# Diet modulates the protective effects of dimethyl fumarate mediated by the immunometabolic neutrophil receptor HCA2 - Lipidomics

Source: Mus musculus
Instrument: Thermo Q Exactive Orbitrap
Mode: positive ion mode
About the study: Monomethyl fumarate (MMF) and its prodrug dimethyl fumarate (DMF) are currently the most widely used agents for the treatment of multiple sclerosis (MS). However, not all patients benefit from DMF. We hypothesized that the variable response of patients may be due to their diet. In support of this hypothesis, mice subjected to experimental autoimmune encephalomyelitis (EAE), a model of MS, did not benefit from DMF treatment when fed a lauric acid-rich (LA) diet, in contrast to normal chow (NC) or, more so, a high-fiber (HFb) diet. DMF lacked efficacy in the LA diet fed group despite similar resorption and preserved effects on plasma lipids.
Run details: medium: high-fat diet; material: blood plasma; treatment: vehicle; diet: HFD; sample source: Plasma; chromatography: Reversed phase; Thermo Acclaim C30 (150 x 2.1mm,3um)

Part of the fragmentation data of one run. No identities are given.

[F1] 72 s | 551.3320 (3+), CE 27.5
strong (>30%): 133.086
medium (5-30%): 807.938 807.429 239.150 195.124 177.113 175.096 155.070 137.060 131.070

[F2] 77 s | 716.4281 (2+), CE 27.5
strong (>30%): 1393.749 1392.748 133.086
medium (5-30%): 1394.749 1391.753 177.113 155.071 131.071 113.060 111.044

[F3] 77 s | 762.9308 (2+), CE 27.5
strong (>30%): 1331.743 1287.718 1243.691 1125.119 1124.615 525.289 481.263 437.237 133.086
medium (5-30%): 1375.773

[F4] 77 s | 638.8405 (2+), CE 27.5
strong (>30%): 133.086 89.060
medium (5-30%): 1127.587 1083.565 1039.529 995.510 541.264 497.237 453.211 365.158

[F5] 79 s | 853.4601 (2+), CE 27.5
strong (>30%): 853.472
weak (<5%): 1683.952

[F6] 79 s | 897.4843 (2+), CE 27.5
strong (>30%): 1772.004

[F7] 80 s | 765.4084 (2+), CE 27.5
strong (>30%): 765.419
weak (<5%): 1507.849

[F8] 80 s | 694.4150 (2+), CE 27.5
strong (>30%): 1349.722 1348.721 177.113 133.086
medium (5-30%): 1350.719 1347.722 195.124 155.071 131.070 111.045

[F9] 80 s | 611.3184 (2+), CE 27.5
strong (>30%): 611.327
medium (5-30%): 1199.666 897.499
weak (<5%): 1200.668 898.000 133.086 89.060 87.044

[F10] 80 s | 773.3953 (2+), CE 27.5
strong (>30%): 1507.848 773.406
medium (5-30%): 1508.850
weak (<5%): 167.539

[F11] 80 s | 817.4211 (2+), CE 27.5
strong (>30%): 1595.902 817.433
medium (5-30%): 1596.895
weak (<5%): 177.323

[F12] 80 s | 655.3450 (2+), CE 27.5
strong (>30%): 655.353
weak (<5%): 1288.728 1287.716 964.044 963.541 133.086 91.952
